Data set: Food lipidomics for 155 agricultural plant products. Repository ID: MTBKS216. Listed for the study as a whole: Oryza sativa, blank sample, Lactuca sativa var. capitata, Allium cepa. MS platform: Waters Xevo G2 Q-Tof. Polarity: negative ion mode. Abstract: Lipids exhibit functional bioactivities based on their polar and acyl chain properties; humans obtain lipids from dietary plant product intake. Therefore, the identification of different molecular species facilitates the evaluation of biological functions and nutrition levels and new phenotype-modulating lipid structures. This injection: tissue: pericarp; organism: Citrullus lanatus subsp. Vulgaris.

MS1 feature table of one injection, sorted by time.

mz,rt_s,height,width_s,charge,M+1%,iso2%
243.908,39,3.2e2,2,-,-,-
134.862,39,2.6e2,2,-,-,-
322.713,39,5.9e2,2,-,-,-
309.204,39,2.7e2,2,-,-,-
132.865,39,2.2e2,3,-,-,-
259.814,40,1.9e2,2,-,-,-
182.918,40,1.8e2,3,-,-,-
102.947,40,2.3e2,1,-,-,-
144.883,41,2.6e2,4,-,-,-
341.047,41,2.1e2,4,-,-,-
136.866,41,2.0e2,2,-,-,-
160.843,41,5.0e2,6,-,-,-
293.173,41,2.6e2,4,-,-,-
125.874,42,2.4e2,3,-,-,-
195.905,42,1.7e2,3,-,-,-
214.879,42,4.6e2,3,-,-,-
134.038,42,1.7e2,4,-,-,-
189.861,42,4.6e2,4,-,-,-
132.869,42,2.4e2,2,-,-,-
121.042,42,2.0e2,4,-,-,-
311.219,42,1.9e2,2,-,-,-
214.883,43,2.3e2,2,-,-,-
137.011,43,3.0e2,2,-,-,-
216.879,43,1.8e2,1,-,-,-
293.178,44,3.4e2,2,-,-,-
206.970,44,3.3e2,1,-,-,-
322.715,44,2.9e2,3,-,-,-
199.806,44,5.3e2,4,-,-,-
210.949,44,4.0e2,5,-,-,-
123.060,44,1.9e2,3,-,-,-
243.897,44,3.1e2,4,-,-,-
299.871,44,2.1e2,3,-,-,-
132.864,45,2.0e2,2,-,-,-
207.835,45,1.7e2,3,-,-,-
107.026,45,2.0e2,3,-,-,-
162.837,46,4.5e2,3,-,-,-
199.802,46,4.7e2,2,-,-,-
142.883,46,2.0e2,2,-,-,-
121.042,46,2.7e2,3,-,-,-
134.036,46,2.5e2,2,-,-,-
214.881,47,3.4e2,4,-,-,-
259.814,47,1.7e2,2,-,-,-
168.886,47,4.7e2,4,-,-,-
195.811,47,6.3e2,4,-,-,-
134.866,47,3.2e2,4,-,-,-
189.856,48,4.4e2,3,-,-,-
261.894,48,2.7e2,6,-,-,-
256.958,48,2.0e2,4,-,-,-
257.818,48,4.5e2,5,-,-,-
146.968,48,1.8e2,2,-,-,-
199.804,48,4.5e2,5,-,-,-
180.923,48,4.3e2,3,-,-,-
255.820,48,3.6e2,2,-,-,-
143.864,48,2.4e2,4,-,-,-
187.857,49,4.0e2,2,-,-,-
322.707,49,3.6e2,3,-,-,-
168.885,49,3.5e2,1,-,-,-
178.975,49,3.0e2,3,-,-,-
144.882,49,2.6e2,3,-,-,-
341.048,50,2.6e2,4,-,-,-
256.954,50,2.1e2,3,-,-,-
174.960,50,3.8e2,2,-,-,-
137.009,50,2.0e2,3,-,-,-
320.718,50,3.2e2,11,-,-,-
127.872,50,2.0e2,2,-,-,-
189.860,51,4.5e2,1,-,-,-
303.937,51,2.8e2,3,-,-,-
146.938,51,2.1e2,2,-,-,-
168.889,51,3.7e2,1,-,-,-
161.842,51,2.5e2,3,-,-,-
297.865,51,2.2e2,1,-,-,-
682.022,52,4.3e2,3,1,50,-
210.951,52,3.0e2,4,-,-,-
178.978,52,2.7e2,1,-,-,-
143.864,52,2.0e2,2,-,-,-
214.879,52,1.9e2,3,-,-,-
132.863,52,1.9e2,3,-,-,-
214.887,52,1.7e2,2,-,-,-
207.840,52,2.7e2,2,-,-,-
125.873,52,1.8e2,3,-,-,-
144.879,53,3.5e2,2,-,-,-
180.924,53,2.8e2,1,-,-,-
187.862,53,6.5e2,2,-,-,-
189.856,53,2.8e2,2,-,-,-
132.870,53,2.5e2,8,-,-,-
106.043,53,1.7e2,1,-,-,-
133.039,53,2.0e2,2,-,-,-
682.011,53,5.8e2,3,-,-,-
206.972,53,1.7e2,2,-,-,-
134.864,54,2.5e2,3,-,-,-
100.932,54,1.8e2,1,-,-,-
141.868,54,4.6e2,4,-,-,-
107.028,54,2.0e2,2,-,-,-
243.901,54,3.9e2,3,-,-,-
341.048,55,2.4e2,3,-,-,-
716.994,55,2.0e2,2,-,-,-
257.822,55,4.3e2,5,-,-,-
178.976,55,2.3e2,5,-,-,-
148.050,55,4.7e2,2,-,-,-
214.884,55,3.7e2,2,-,-,-
137.007,55,2.8e2,4,-,-,-
259.819,55,1.9e2,2,-,-,-
125.873,56,2.8e2,2,-,-,-
746.009,56,2.2e2,3,-,-,-
121.043,56,1.6e2,2,-,-,-
322.719,56,3.9e2,3,-,-,-
745.004,56,2.8e2,1,-,-,-
107.026,56,2.6e2,2,-,-,-
683.013,57,2.0e2,3,-,-,-
160.842,57,4.2e2,8,-,-,-
189.855,57,3.8e2,2,-,-,-
305.937,57,2.3e2,2,-,-,-
259.818,57,1.9e2,3,-,-,-
299.872,57,2.5e2,2,-,-,-
259.813,57,2.0e2,2,-,-,-
297.868,57,2.0e2,2,-,-,-
134.037,57,4.1e2,2,-,-,-
127.868,57,2.4e2,2,-,-,-
164.837,57,2.0e2,3,-,-,-
162.840,58,5.3e2,3,-,-,-
143.867,58,2.7e2,2,-,-,-
214.879,58,4.3e2,2,-,-,-
199.807,58,4.2e2,3,-,-,-
320.721,58,4.2e2,3,-,-,-
184.950,58,1.9e2,3,-,-,-
141.869,58,2.8e2,3,-,-,-
303.942,58,1.7e2,4,-,-,-
100.935,59,2.7e2,1,-,-,-
132.866,59,1.9e2,5,-,-,-
210.951,59,3.7e2,2,-,-,-
168.889,59,3.9e2,8,-,-,-
195.904,59,1.7e2,5,-,-,-
210.949,60,4.7e2,2,-,-,-
134.864,60,2.6e2,5,-,-,-
206.973,60,1.9e2,3,-,-,-
189.859,60,3.2e2,3,-,-,-
142.041,60,1.7e2,2,-,-,-
142.882,60,2.2e2,3,-,-,-
141.864,60,1.9e2,2,-,-,-
320.713,61,2.3e2,4,-,-,-
107.026,61,2.0e2,6,-,-,-
257.818,61,4.0e2,4,-,-,-
303.938,61,2.5e2,3,-,-,-
121.043,61,2.1e2,3,-,-,-
187.862,61,5.2e2,6,-,-,-
170.889,61,1.7e2,4,-,-,-
261.894,62,4.1e2,2,-,-,-
168.892,62,2.7e2,3,-,-,-
160.841,62,4.0e2,2,-,-,-
125.876,62,3.4e2,1,-,-,-
221.839,63,5.3e2,5,-,-,-
263.892,63,2.4e2,3,-,-,-
142.879,63,2.1e2,1,-,-,-
100.935,63,3.5e2,1,-,-,-
257.821,64,5.1e2,5,-,-,-
180.921,64,2.9e2,3,-,-,-
189.859,64,2.4e2,2,-,-,-
243.903,64,2.2e2,2,-,-,-
261.890,64,2.5e2,3,-,-,-
252.999,64,1.8e2,2,-,-,-
322.715,65,3.9e2,2,-,-,-
199.805,65,3.8e2,11,-,-,-
214.881,65,3.1e2,2,-,-,-
137.009,65,1.7e2,2,-,-,-
261.895,65,3.9e2,2,-,-,-
144.881,65,2.0e2,2,-,-,-
162.840,66,4.0e2,4,-,-,-
178.978,66,1.8e2,3,-,-,-
303.939,66,2.7e2,7,-,-,-
320.721,66,3.1e2,3,-,-,-
197.812,67,5.8e2,2,-,-,-
169.876,67,1.7e2,4,-,-,-
216.877,67,4.5e2,1,-,-,-
195.907,67,2.3e2,2,-,-,-
102.949,67,3.3e2,2,-,-,-
141.869,67,3.3e2,5,-,-,-
305.934,67,2.0e2,2,-,-,-
187.865,67,4.5e2,4,-,-,-
223.841,67,2.0e2,6,-,-,-
142.885,68,4.2e2,2,-,-,-
106.042,68,2.9e2,3,-,-,-
341.047,68,2.1e2,3,-,-,-
107.027,68,2.1e2,3,-,-,-
137.013,68,2.3e2,3,-,-,-
168.885,69,2.8e2,3,-,-,-
303.941,69,3.9e2,4,-,-,-
309.178,69,2.5e2,2,-,-,-
146.941,69,1.7e2,4,-,-,-
127.871,69,2.0e2,4,-,-,-
255.820,70,4.7e2,2,-,-,-
320.717,70,4.3e2,2,-,-,-
122.034,70,1.8e2,3,-,-,-
341.049,70,3.2e2,4,-,-,-
121.044,70,3.1e2,2,-,-,-
134.865,70,1.7e2,2,-,-,-
257.818,71,5.7e2,2,-,-,-
297.873,71,1.7e2,2,-,-,-
160.842,71,5.9e2,1,-,-,-
293.211,71,4.9e2,2,-,-,-
263.891,71,3.0e2,3,-,-,-
